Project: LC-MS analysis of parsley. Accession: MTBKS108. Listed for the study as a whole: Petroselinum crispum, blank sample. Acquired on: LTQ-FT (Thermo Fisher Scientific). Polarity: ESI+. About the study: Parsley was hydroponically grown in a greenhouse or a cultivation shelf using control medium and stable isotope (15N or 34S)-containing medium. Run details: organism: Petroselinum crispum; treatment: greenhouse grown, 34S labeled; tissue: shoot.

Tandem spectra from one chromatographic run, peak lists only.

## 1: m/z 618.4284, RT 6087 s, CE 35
m/z:222.9642 int:11
m/z:252.1577 int:7
m/z:254.1578 int:29
m/z:318.1946 int:20
m/z:339.4064 int:24
m/z:418.4865 int:18
m/z:427.9990 int:16
m/z:488.9733 int:36
m/z:518.6093 int:14
m/z:538.5285 int:29
m/z:599.7014 int:72
m/z:600.6632 int:100
m/z:612.4136 int:8

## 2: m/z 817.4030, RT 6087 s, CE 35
m/z:347.1804 int:19
m/z:354.1833 int:19
m/z:453.3337 int:20
m/z:514.2155 int:20
m/z:523.1528 int:20
m/z:565.2525 int:20
m/z:567.3406 int:40
m/z:579.3408 int:34
m/z:589.6837 int:25
m/z:591.5448 int:100
m/z:645.7932 int:27
m/z:650.2285 int:29
m/z:659.4961 int:25
m/z:677.4682 int:44
m/z:685.2425 int:60
m/z:703.3691 int:38
m/z:719.3838 int:30
m/z:729.7130 int:31
m/z:757.6746 int:33
m/z:759.6207 int:67
m/z:773.6434 int:24
m/z:799.4447 int:99

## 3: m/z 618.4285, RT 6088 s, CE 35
m/z:179.2057 int:38
m/z:250.2648 int:43
m/z:303.8429 int:41
m/z:309.3066 int:100
m/z:312.3291 int:21
m/z:354.4193 int:38
m/z:490.7104 int:20
m/z:520.4537 int:17
m/z:521.2778 int:79
m/z:539.3850 int:48
m/z:574.6507 int:12
m/z:599.3793 int:30
m/z:600.6934 int:97

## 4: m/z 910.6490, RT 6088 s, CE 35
m/z:595.5343 int:19
m/z:599.5278 int:68
m/z:641.8019 int:43
m/z:646.5699 int:100
m/z:656.3576 int:24
m/z:685.6899 int:34
m/z:778.4010 int:20
m/z:808.7482 int:47

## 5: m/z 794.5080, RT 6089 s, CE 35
m/z:345.8070 int:17
m/z:397.2912 int:22
m/z:418.0792 int:48
m/z:478.2874 int:15
m/z:490.2393 int:24
m/z:505.2822 int:13
m/z:525.4599 int:37
m/z:552.3281 int:27
m/z:604.4111 int:51
m/z:660.5820 int:52
m/z:671.7025 int:15
m/z:735.3500 int:100
m/z:737.2003 int:23
m/z:746.6392 int:20
m/z:751.3559 int:22
m/z:776.5590 int:53

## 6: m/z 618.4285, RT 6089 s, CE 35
m/z:199.9047 int:8
m/z:201.1562 int:36
m/z:315.3256 int:8
m/z:317.3705 int:7
m/z:355.1255 int:9
m/z:373.7172 int:5
m/z:377.1827 int:10
m/z:385.4510 int:11
m/z:395.2842 int:14
m/z:397.3295 int:21
m/z:412.2139 int:11
m/z:449.3677 int:8
m/z:497.0747 int:9
m/z:527.4880 int:29
m/z:565.6531 int:10
m/z:577.3970 int:8
m/z:587.3465 int:9
m/z:599.7117 int:5
m/z:601.6021 int:100

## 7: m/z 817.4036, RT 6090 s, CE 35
m/z:284.1059 int:11
m/z:349.2999 int:11
m/z:505.7010 int:8
m/z:538.6068 int:14
m/z:567.3148 int:26
m/z:569.5388 int:12
m/z:591.7027 int:35
m/z:631.7255 int:14
m/z:635.9825 int:11
m/z:653.6761 int:8
m/z:659.5419 int:29
m/z:673.6140 int:9
m/z:683.5685 int:13
m/z:701.6121 int:10
m/z:716.2977 int:9
m/z:719.5187 int:11
m/z:755.8865 int:10
m/z:757.6978 int:12
m/z:760.6913 int:19
m/z:773.0797 int:8
m/z:799.3799 int:100
m/z:800.4247 int:57

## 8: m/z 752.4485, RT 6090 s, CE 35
m/z:218.8975 int:24
m/z:221.1216 int:62
m/z:234.9755 int:45
m/z:251.0004 int:82
m/z:263.0415 int:100
m/z:265.1081 int:14
m/z:277.1893 int:17
m/z:278.9761 int:42
m/z:295.0078 int:17
m/z:306.8731 int:23
m/z:309.0859 int:18
m/z:323.0728 int:27
m/z:338.6661 int:8
m/z:350.9192 int:19
m/z:353.0445 int:8
m/z:366.9656 int:37
m/z:394.7944 int:9
m/z:407.0436 int:16
m/z:411.0168 int:13
m/z:455.0383 int:8
m/z:456.9075 int:8
m/z:734.2719 int:11

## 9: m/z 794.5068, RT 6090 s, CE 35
m/z:269.2343 int:33
m/z:322.1309 int:38
m/z:354.7518 int:44
m/z:371.2621 int:19
m/z:392.1078 int:100
m/z:579.6547 int:27
m/z:588.2258 int:81
m/z:646.3751 int:34
m/z:653.8471 int:55
m/z:667.4614 int:52
m/z:669.6944 int:27
m/z:679.0519 int:29
m/z:682.5869 int:54
m/z:696.5175 int:19
m/z:706.4055 int:18
m/z:735.4634 int:34
m/z:748.9497 int:42
m/z:779.7004 int:40

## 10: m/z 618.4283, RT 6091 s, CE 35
m/z:234.9628 int:12
m/z:261.2825 int:24
m/z:275.2415 int:16
m/z:279.1573 int:18
m/z:318.8231 int:14
m/z:331.2029 int:21
m/z:335.3345 int:13
m/z:354.3319 int:28
m/z:365.3796 int:13
m/z:368.4258 int:15
m/z:373.1232 int:9
m/z:418.6664 int:23
m/z:437.2922 int:11
m/z:483.7874 int:27
m/z:532.6282 int:34
m/z:559.7724 int:12
m/z:561.1030 int:12
m/z:575.0975 int:17
m/z:583.3852 int:37
m/z:591.1354 int:16
m/z:601.4273 int:100
m/z:603.7386 int:17

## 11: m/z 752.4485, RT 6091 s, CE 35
m/z:219.0609 int:46
m/z:221.0856 int:54
m/z:234.9936 int:56
m/z:250.9912 int:92
m/z:252.0599 int:13
m/z:261.1812 int:6
m/z:263.0304 int:100
m/z:264.3093 int:19
m/z:265.0062 int:21
m/z:278.9431 int:42
m/z:294.8731 int:21
m/z:307.0254 int:15
m/z:309.0960 int:19
m/z:323.0789 int:35
m/z:338.8932 int:12
m/z:350.9630 int:15
m/z:367.0934 int:40
m/z:394.3575 int:6
m/z:411.0487 int:16
m/z:455.0031 int:10
m/z:473.0787 int:9
m/z:645.0844 int:15

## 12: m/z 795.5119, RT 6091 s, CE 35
m/z:254.2874 int:19
m/z:294.9205 int:12
m/z:361.0185 int:23
m/z:491.1846 int:9
m/z:531.4055 int:14
m/z:598.2863 int:11
m/z:635.7446 int:21
m/z:683.4905 int:100
m/z:707.4213 int:25
m/z:734.7870 int:41
m/z:735.7027 int:10
m/z:739.1287 int:14
m/z:777.7521 int:39

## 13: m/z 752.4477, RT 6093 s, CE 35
m/z:219.0666 int:36
m/z:221.1070 int:57
m/z:234.9346 int:59
m/z:250.9960 int:84
m/z:262.9998 int:100
m/z:265.0308 int:20
m/z:278.8958 int:37
m/z:294.9378 int:24
m/z:307.1037 int:19
m/z:309.1641 int:37
m/z:322.6586 int:12
m/z:323.2640 int:11
m/z:339.1787 int:7
m/z:350.7758 int:17
m/z:365.2127 int:6
m/z:367.0106 int:37
m/z:382.8806 int:5
m/z:394.7962 int:15
m/z:410.9825 int:14
m/z:473.3464 int:7
m/z:665.4898 int:6
m/z:695.4492 int:6

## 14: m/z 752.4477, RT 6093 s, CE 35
m/z:219.0613 int:32
m/z:221.0819 int:45
m/z:222.1539 int:5
m/z:235.0168 int:58
m/z:251.0591 int:89
m/z:252.1117 int:5
m/z:263.0084 int:100
m/z:264.1298 int:14
m/z:265.0985 int:27
m/z:278.9661 int:30
m/z:295.0460 int:17
m/z:306.9599 int:22
m/z:309.0589 int:20
m/z:322.9545 int:24
m/z:338.7732 int:6
m/z:350.7998 int:12
m/z:366.9326 int:41
m/z:394.9548 int:9
m/z:411.2006 int:14
m/z:412.4236 int:4
m/z:455.0893 int:6
m/z:644.8439 int:10

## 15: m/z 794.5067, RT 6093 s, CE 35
m/z:248.9286 int:56
m/z:627.3947 int:100
m/z:638.6293 int:43
m/z:692.3317 int:38
m/z:735.1052 int:44
m/z:748.1475 int:28
m/z:750.3755 int:25

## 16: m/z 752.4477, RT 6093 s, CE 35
m/z:218.9195 int:46
m/z:220.0121 int:23
m/z:221.1458 int:61
m/z:222.0307 int:24
m/z:223.1423 int:24
m/z:234.8815 int:62
m/z:235.9972 int:35
m/z:237.0479 int:23
m/z:251.0846 int:88
m/z:252.1286 int:64
m/z:263.0588 int:100
m/z:263.9950 int:54
m/z:265.0231 int:54
m/z:278.9390 int:63
m/z:280.0153 int:32
m/z:295.0820 int:21
m/z:306.9545 int:24
m/z:307.9747 int:19
m/z:309.0392 int:19
m/z:322.8417 int:37
m/z:366.9095 int:53
m/z:368.2137 int:45

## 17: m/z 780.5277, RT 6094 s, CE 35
m/z:437.3266 int:44
m/z:491.3901 int:44
m/z:502.7713 int:28
m/z:522.6296 int:71
m/z:594.5533 int:44
m/z:606.9873 int:25
m/z:616.5412 int:100
m/z:618.4188 int:53
m/z:694.5007 int:48
m/z:720.3951 int:25
m/z:722.3355 int:51
m/z:736.7679 int:59
m/z:737.6609 int:72
m/z:743.4345 int:57
m/z:762.4984 int:47

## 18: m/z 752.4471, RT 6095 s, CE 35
m/z:219.0483 int:34
m/z:221.0702 int:82
m/z:234.9749 int:43
m/z:251.1221 int:100
m/z:261.1011 int:4
m/z:262.9662 int:78
m/z:264.8510 int:9
m/z:277.1381 int:3
m/z:278.9056 int:35
m/z:295.2476 int:12
m/z:306.7811 int:17
m/z:309.1176 int:23
m/z:322.8478 int:23
m/z:338.8167 int:4
m/z:349.2490 int:4
m/z:351.0080 int:19
m/z:367.0322 int:46
m/z:411.1271 int:4
m/z:455.2680 int:6
m/z:473.0807 int:4
m/z:644.8315 int:10
m/z:733.6038 int:4

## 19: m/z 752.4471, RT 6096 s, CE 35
m/z:219.0363 int:34
m/z:221.1321 int:47
m/z:234.9291 int:66
m/z:237.1664 int:7
m/z:251.0155 int:90
m/z:252.0462 int:10
m/z:263.0936 int:100
m/z:264.2594 int:16
m/z:265.1497 int:20
m/z:278.8964 int:39
m/z:294.8907 int:24
m/z:306.9410 int:19
m/z:309.1656 int:17
m/z:323.1330 int:33
m/z:350.9773 int:12
m/z:367.0030 int:39
m/z:394.6732 int:8
m/z:411.0479 int:16
m/z:455.0626 int:6
m/z:473.2881 int:6
m/z:644.3193 int:9
m/z:645.0675 int:8

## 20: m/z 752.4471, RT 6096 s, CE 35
m/z:219.0780 int:31
m/z:220.2246 int:21
m/z:221.1737 int:37
m/z:222.0642 int:16
m/z:223.1874 int:17
m/z:235.0034 int:82
m/z:236.0272 int:36
m/z:251.0025 int:100
m/z:252.0590 int:46
m/z:253.1116 int:19
m/z:263.0246 int:86
m/z:264.0099 int:61
m/z:264.9686 int:56
m/z:265.9659 int:17
m/z:278.9873 int:42
m/z:279.9091 int:16
m/z:294.7273 int:19
m/z:306.8933 int:21
m/z:308.0197 int:16
m/z:322.9019 int:35
m/z:367.2915 int:15
m/z:368.0857 int:23

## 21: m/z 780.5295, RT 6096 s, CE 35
m/z:220.9881 int:15
m/z:251.2145 int:15
m/z:269.3312 int:17
m/z:305.0346 int:26
m/z:356.3793 int:14
m/z:388.4010 int:11
m/z:447.4652 int:14
m/z:497.4011 int:28
m/z:526.4214 int:14
m/z:531.1575 int:26
m/z:573.6545 int:28
m/z:602.5569 int:37
m/z:668.3979 int:44
m/z:695.6987 int:17
m/z:704.5388 int:20
m/z:721.3666 int:100
m/z:745.7587 int:12
m/z:753.5284 int:32
m/z:763.0198 int:14
m/z:765.2941 int:15

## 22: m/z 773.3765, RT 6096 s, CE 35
m/z:223.1622 int:7
m/z:231.2586 int:4
m/z:287.1078 int:5
m/z:447.6637 int:5
m/z:478.3747 int:6
m/z:503.2666 int:4
m/z:533.0284 int:6
m/z:585.3793 int:9
m/z:612.5018 int:7
m/z:613.5354 int:36
m/z:614.3889 int:19
m/z:631.2004 int:82
m/z:632.4255 int:31
m/z:642.9030 int:5
m/z:643.5680 int:5
m/z:699.2622 int:5
m/z:712.2204 int:6
m/z:729.6425 int:6
m/z:739.0748 int:11
m/z:745.8475 int:4
m/z:754.2511 int:100
m/z:755.2952 int:50

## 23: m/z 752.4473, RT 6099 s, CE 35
m/z:218.9486 int:29
m/z:219.9473 int:31
m/z:221.0617 int:38
m/z:222.0588 int:28
m/z:223.1793 int:23
m/z:234.9517 int:75
m/z:236.0656 int:24
m/z:251.0274 int:100
m/z:251.9951 int:59
m/z:263.1160 int:92
m/z:264.0539 int:66
m/z:265.0759 int:43
m/z:265.9397 int:21
m/z:278.8688 int:53
m/z:280.0422 int:23
m/z:306.9592 int:32
m/z:308.2354 int:18
m/z:309.0914 int:19
m/z:323.0282 int:36
m/z:324.0428 int:24
m/z:367.0853 int:64
m/z:367.9533 int:28

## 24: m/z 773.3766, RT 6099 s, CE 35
m/z:337.1473 int:11
m/z:353.2374 int:6
m/z:365.1514 int:5
m/z:385.4648 int:11
m/z:393.3317 int:10
m/z:433.0541 int:5
m/z:456.9537 int:6
m/z:545.4396 int:10
m/z:557.4499 int:7
m/z:564.5157 int:10
m/z:610.3813 int:7
m/z:613.4820 int:49
m/z:614.5140 int:19
m/z:621.3105 int:11
m/z:623.3486 int:11
m/z:625.4543 int:9
m/z:631.4007 int:39
m/z:632.5353 int:37
m/z:646.7795 int:12
m/z:737.3787 int:6
m/z:754.4008 int:100
m/z:755.3018 int:6

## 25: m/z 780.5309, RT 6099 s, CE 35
m/z:219.0427 int:46
m/z:221.1383 int:92
m/z:235.0497 int:48
m/z:251.2448 int:85
m/z:263.0660 int:51
m/z:265.2107 int:42
m/z:278.8932 int:92
m/z:323.2038 int:83
m/z:367.2564 int:31
m/z:430.4606 int:54
m/z:448.9955 int:100
m/z:538.6072 int:35
m/z:545.3029 int:42
m/z:555.0663 int:46
m/z:590.8463 int:83
m/z:663.3505 int:41
m/z:668.8263 int:54
m/z:706.6683 int:75
m/z:710.3735 int:56
m/z:720.3315 int:90
m/z:726.7224 int:35
m/z:763.2824 int:60

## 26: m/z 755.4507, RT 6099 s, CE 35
m/z:218.8647 int:49
m/z:219.9495 int:34
m/z:221.1252 int:85
m/z:223.0634 int:71
m/z:224.1067 int:45
m/z:235.0629 int:78
m/z:236.0646 int:41
m/z:251.0409 int:61
m/z:252.1689 int:68
m/z:253.0808 int:100
m/z:263.0350 int:55
m/z:263.8958 int:34
m/z:265.0532 int:94
m/z:266.1736 int:33
m/z:267.0226 int:29
m/z:278.8498 int:35
m/z:280.8636 int:37
m/z:295.3503 int:34
m/z:309.1927 int:50
m/z:324.1896 int:31
m/z:350.7083 int:29
m/z:367.0966 int:31

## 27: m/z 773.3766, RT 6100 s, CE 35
m/z:337.2086 int:16
m/z:404.2285 int:11
m/z:407.1832 int:9
m/z:465.4056 int:16
m/z:548.1623 int:16
m/z:557.5278 int:8
m/z:613.2379 int:17
m/z:614.5845 int:46
m/z:615.3720 int:13
m/z:621.2856 int:20
m/z:624.4763 int:17
m/z:632.4115 int:70
m/z:639.3190 int:22
m/z:690.1307 int:10
m/z:706.7092 int:8
m/z:710.3914 int:11
m/z:715.6226 int:13
m/z:717.7177 int:14
m/z:737.3073 int:9
m/z:745.7061 int:8
m/z:755.3218 int:100
m/z:756.4909 int:60

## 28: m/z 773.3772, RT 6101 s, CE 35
m/z:237.1811 int:4
m/z:277.1817 int:13
m/z:307.2557 int:5
m/z:431.6528 int:5
m/z:437.1270 int:5
m/z:493.4305 int:10
m/z:527.9687 int:4
m/z:557.5316 int:4
m/z:583.7430 int:5
m/z:613.4421 int:44
m/z:614.3433 int:15
m/z:619.1227 int:4
m/z:630.9877 int:14
m/z:631.5943 int:41
m/z:632.4421 int:14
m/z:642.5137 int:15
m/z:684.4442 int:6
m/z:694.5025 int:10
m/z:719.7479 int:5
m/z:736.1172 int:12
m/z:754.3205 int:100
m/z:755.3802 int:39

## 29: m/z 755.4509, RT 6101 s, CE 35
m/z:219.0740 int:31
m/z:220.0309 int:28
m/z:221.0985 int:51
m/z:222.1267 int:19
m/z:223.2049 int:51
m/z:235.0444 int:61
m/z:236.1448 int:25
m/z:251.1758 int:64
m/z:252.1143 int:48
m/z:253.0483 int:73
m/z:263.1554 int:100
m/z:264.1385 int:53
m/z:265.1107 int:85
m/z:265.9653 int:19
m/z:279.0156 int:35
m/z:295.1111 int:19
m/z:307.2183 int:32
m/z:309.1984 int:32
m/z:366.9581 int:33
m/z:368.1153 int:23
m/z:369.0446 int:34
m/z:456.1097 int:19

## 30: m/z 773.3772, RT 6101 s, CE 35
m/z:326.9920 int:6
m/z:355.3295 int:17
m/z:371.1030 int:14
m/z:429.1418 int:9
m/z:433.0958 int:6
m/z:443.4128 int:10
m/z:470.5629 int:8
m/z:478.3031 int:7
m/z:520.2325 int:9
m/z:561.8871 int:20
m/z:601.7305 int:7
m/z:614.1541 int:11
m/z:632.5271 int:86
m/z:643.4578 int:8
m/z:700.4037 int:17
m/z:713.6955 int:13
m/z:717.6815 int:7
m/z:725.4920 int:13
m/z:727.8081 int:11
m/z:741.3354 int:6
m/z:755.5267 int:100
m/z:756.6293 int:7
